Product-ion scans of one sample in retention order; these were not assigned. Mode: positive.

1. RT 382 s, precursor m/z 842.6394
184.073, 110 | 655.564, 21 |
656.568, 28 | 657.573, 183 |
784.586, 1000 | 842.629, 278

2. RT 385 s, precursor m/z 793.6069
184.073, 1000 | 185.073, 146 |
605.537, 52 | 606.553, 155 |
607.552, 114 | 608.557, 520 |
651.527, 136 | 652.534, 805 |
780.544, 145 | 784.579, 215 |
785.584, 214 | 791.075, 47

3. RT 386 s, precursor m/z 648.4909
229.211, 21 | 257.213, 74 |
266.282, 25 | 285.242, 462 |
294.317, 15 | 313.266, 30 |
313.275, 14 | 364.262, 268 |
392.295, 94 | 408.248, 47 |
408.265, 12 | 507.476, 198 |
630.495, 21 | 648.495, 1000

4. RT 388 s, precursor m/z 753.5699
146.980, 26 | 184.072, 143 |
570.522, 488 | 694.510, 1000 |
705.485, 117 | 742.578, 542 |
743.547, 25 | 743.587, 49

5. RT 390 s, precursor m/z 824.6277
184.072, 180 | 544.340, 33 |
601.525, 23 | 639.546, 21 |
764.560, 30 | 765.497, 26 |
766.573, 1000

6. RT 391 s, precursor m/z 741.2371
184.076, 1000 | 502.345, 234 |
600.493, 192 | 600.508, 192 |
734.549, 282 | 734.567, 141 |
734.593, 212

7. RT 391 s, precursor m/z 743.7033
86.098, 34 | 124.999, 89 |
184.072, 1000 | 185.075, 398 |
480.342, 38 | 481.346, 52 |
502.328, 68 | 503.332, 107 |
602.522, 225 | 741.210, 120

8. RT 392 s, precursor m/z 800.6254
184.072, 141 | 742.574, 1000 |
800.618, 257

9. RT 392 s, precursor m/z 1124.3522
184.073, 60 | 184.092, 23 |
705.451, 28 | 705.479, 57 |
742.573, 462 | 743.569, 133 |
757.560, 40 | 764.554, 1000 |
765.560, 131 | 1124.362, 128

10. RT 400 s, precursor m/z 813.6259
184.074, 1000 | 185.075, 265 |
186.077, 162 | 219.179, 273 |
220.185, 94 | 334.164, 96 |
342.305, 132 | 363.275, 55 |
363.292, 105 | 365.264, 76 |
585.511, 76 | 589.510, 141 |
628.533, 356 | 725.529, 67 |
725.552, 128 | 726.505, 241 |
726.532, 816 | 726.571, 142 |
753.452, 965 | 768.502, 131 |
782.573, 66 | 783.586, 111

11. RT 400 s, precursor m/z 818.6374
184.073, 299 | 760.584, 1000

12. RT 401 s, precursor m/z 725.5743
203.179, 50 | 204.182, 27 |
266.283, 44 | 267.287, 37 |
269.226, 36 | 270.230, 33 |
279.267, 42 | 280.271, 35 |
361.273, 818 | 362.276, 1000 |
364.260, 601 | 365.264, 488 |
439.304, 25 | 484.281, 61 |
485.284, 87 | 583.508, 39 |
584.511, 558 | 707.521, 86 |
723.214, 31

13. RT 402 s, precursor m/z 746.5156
164.008, 11 | 184.073, 64 |
185.076, 15 | 186.077, 5 |
279.272, 7 | 463.220, 17 |
583.504, 10 | 605.487, 55 |
623.488, 11 | 703.463, 172 |
746.507, 1000

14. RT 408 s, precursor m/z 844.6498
184.073, 112 | 786.600, 1000 |
844.643, 213

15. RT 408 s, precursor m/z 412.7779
86.100, 27 | 163.018, 29 |
318.195, 27 | 319.195, 1000 |
321.231, 35 | 323.231, 46 |
412.775, 242

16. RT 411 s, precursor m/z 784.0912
166.065, 36 | 184.073, 1000 |
185.077, 57 | 726.544, 38 |
759.634, 116 | 782.097, 236 |
782.576, 79 | 784.087, 237

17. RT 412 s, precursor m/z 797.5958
124.999, 40 | 184.072, 908 |
185.076, 159 | 186.074, 101 |
502.329, 57 | 607.564, 69 |
608.573, 661 | 614.526, 69 |
625.513, 54 | 628.528, 60 |
654.556, 58 | 655.545, 55 |
655.589, 74 | 656.553, 225 |
738.508, 60 | 749.517, 189 |
780.569, 155 | 786.603, 1000 |
787.594, 164 | 795.086, 53

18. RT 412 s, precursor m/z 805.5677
184.076, 23 | 382.215, 5 |
414.272, 28 | 415.276, 45 |
502.332, 96 | 502.353, 6 |
503.336, 25 | 506.368, 151 |
603.540, 96 | 620.568, 14 |
663.438, 14 | 663.478, 14 |
663.934, 21 | 664.272, 7 |
718.567, 128 | 745.465, 15 |
746.510, 38 | 805.574, 1000

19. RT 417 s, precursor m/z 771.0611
184.074, 33 | 341.303, 40 |
342.308, 83 | 343.312, 54 |
627.530, 81 | 628.541, 262 |
629.540, 1000 | 630.544, 623

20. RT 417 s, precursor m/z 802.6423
184.072, 179 | 603.533, 89 |
744.587, 1000

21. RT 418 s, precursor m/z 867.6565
341.300, 58 | 343.197, 51 |
344.196, 28 | 480.194, 23 |
627.536, 847 | 764.462, 352 |
768.554, 1000 | 806.508, 65 |
807.447, 30 | 807.504, 737 |
867.651, 287

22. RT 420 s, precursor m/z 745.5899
184.073, 56 | 603.534, 100 |
604.538, 1000

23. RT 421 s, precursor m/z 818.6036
184.073, 102 | 550.334, 6 |
633.581, 103 | 635.542, 11 |
677.540, 9 | 759.526, 39 |
760.586, 32 | 775.535, 6 |
782.511, 7 | 818.604, 1000

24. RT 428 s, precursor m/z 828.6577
184.073, 112 | 768.609, 37 |
770.603, 1000 | 828.661, 166

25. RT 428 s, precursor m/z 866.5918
184.071, 49 | 579.521, 29 |
601.517, 78 | 725.505, 160 |
770.590, 19 | 778.600, 33 |
779.572, 80 | 784.577, 942 |
806.497, 94 | 806.561, 19 |
810.587, 41 | 866.587, 1000

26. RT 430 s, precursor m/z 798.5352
184.072, 226 | 185.078, 62 |
186.077, 18 | 219.172, 20 |
279.158, 11 | 391.281, 33 |
655.561, 37 | 656.451, 25 |
656.558, 31 | 657.494, 29 |
657.524, 21 | 657.564, 100 |
738.524, 12 | 742.576, 14 |
755.479, 30 | 755.511, 95 |
785.621, 16 | 798.543, 1000

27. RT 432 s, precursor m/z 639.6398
88.113, 335 | 264.271, 45 |
284.263, 11 | 311.295, 22 |
312.302, 24 | 510.288, 26 |
516.530, 21 | 534.524, 159 |
540.544, 13 | 552.529, 44 |
566.351, 29 | 622.410, 65 |
639.637, 1000

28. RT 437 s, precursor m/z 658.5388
117.066, 24 | 133.098, 38 |
157.100, 28 | 171.112, 44 |
269.226, 73 | 285.220, 38 |
287.234, 282 | 337.272, 1000 |
339.290, 266 | 339.311, 82 |
361.242, 42 | 361.275, 208 |
623.486, 305 | 623.512, 56 |
641.427, 141 | 641.516, 479 |
641.552, 169 | 658.548, 974

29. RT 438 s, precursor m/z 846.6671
184.073, 231 | 547.399, 43 |
601.500, 26 | 606.570, 36 |
661.604, 35 | 759.560, 37 |
764.512, 33 | 786.522, 32 |
788.617, 1000 | 811.632, 25

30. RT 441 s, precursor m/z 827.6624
184.070, 45 | 337.278, 81 |
392.297, 45 | 443.217, 25 |
587.552, 23 | 644.606, 34 |
655.558, 93 | 728.561, 169 |
740.551, 33 | 764.525, 26 |
766.500, 74 | 767.507, 1000 |
768.569, 35 | 769.581, 30 |
784.520, 21 | 784.559, 26

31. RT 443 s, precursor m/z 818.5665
146.977, 9 | 184.073, 33 |
185.078, 10 | 186.077, 10 |
369.208, 14 | 633.579, 156 |
633.604, 9 | 633.630, 14 |
655.562, 28 | 677.557, 124 |
717.624, 15 | 758.444, 5 |
758.493, 43 | 758.532, 25 |
760.547, 50 | 760.592, 15 |
775.491, 15 | 775.516, 15 |
775.546, 53 | 801.559, 21 |
818.578, 1000

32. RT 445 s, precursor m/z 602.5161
88.112, 1000 | 362.307, 23 |
588.517, 118

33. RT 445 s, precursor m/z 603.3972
88.105, 267 | 88.114, 1000 |
89.112, 448 | 223.067, 568 |
525.900, 436

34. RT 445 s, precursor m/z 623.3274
159.087, 99 | 215.145, 66 |
279.107, 56 | 282.148, 57 |
325.262, 142 | 325.280, 81 |
326.274, 203 | 337.270, 62 |
338.286, 268 | 353.189, 158 |
493.186, 125 | 494.178, 100 |
494.202, 125 | 549.547, 26 |
550.258, 237 | 550.295, 132 |
567.252, 200 | 567.276, 53 |
588.497, 344 | 605.619, 179 |
606.312, 1000 | 623.324, 772

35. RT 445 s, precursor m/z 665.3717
147.075, 23 | 159.079, 45 |
177.093, 25 | 215.140, 72 |
241.062, 38 | 252.268, 39 |
259.074, 46 | 264.267, 255 |
271.144, 20 | 271.205, 91 |
279.115, 79 | 282.276, 41 |
297.125, 68 | 301.153, 29 |
335.179, 100 | 348.253, 31 |
353.192, 21 | 361.099, 93 |
417.154, 22 | 530.538, 67 |
548.538, 1000 | 549.264, 61 |
566.554, 315 | 567.261, 557 |
605.321, 608 | 605.447, 34 |
623.323, 508 | 648.433, 21 |
665.375, 541

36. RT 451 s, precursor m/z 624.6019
59.063, 128 | 88.110, 7 |
88.121, 7 | 135.114, 36 |
327.249, 56 | 327.263, 159 |
337.265, 19 | 339.276, 39 |
353.257, 20 | 353.279, 20 |
379.290, 21 | 381.309, 27 |
407.319, 92 | 407.346, 28 |
413.269, 14 | 435.347, 51 |
463.382, 66 | 491.406, 16 |
519.420, 24 | 519.447, 58 |
525.544, 8 | 575.580, 17 |
589.508, 100 | 589.531, 26 |
606.599, 26 | 606.624, 9 |
607.415, 74 | 607.674, 9 |
624.599, 1000

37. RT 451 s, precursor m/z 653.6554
88.112, 147 | 88.124, 36 |
618.534, 118 | 636.404, 72 |
653.655, 1000

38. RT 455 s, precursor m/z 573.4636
59.064, 296 | 59.072, 149 |
88.108, 52 | 313.277, 163 |
412.355, 150 | 498.446, 165 |
538.495, 1000 | 573.459, 540

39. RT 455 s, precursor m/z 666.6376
88.111, 5 | 311.295, 231 |
354.249, 9 | 649.542, 7 |
666.636, 1000

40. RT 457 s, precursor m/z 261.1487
54.986, 84 | 56.979, 38 |
98.974, 1000 | 99.980, 239 |
140.000, 351 | 141.002, 179 |
141.019, 90 | 158.995, 159 |
159.030, 190 | 160.036, 350 |
201.069, 71 | 219.049, 112 |
244.126, 354

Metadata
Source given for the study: Homo sapiens
Title: Metabolomics Workbench ST000708 - GNPS - Metabolic effects of weight reduction of very low energy diet vs dietary counseling
MassIVE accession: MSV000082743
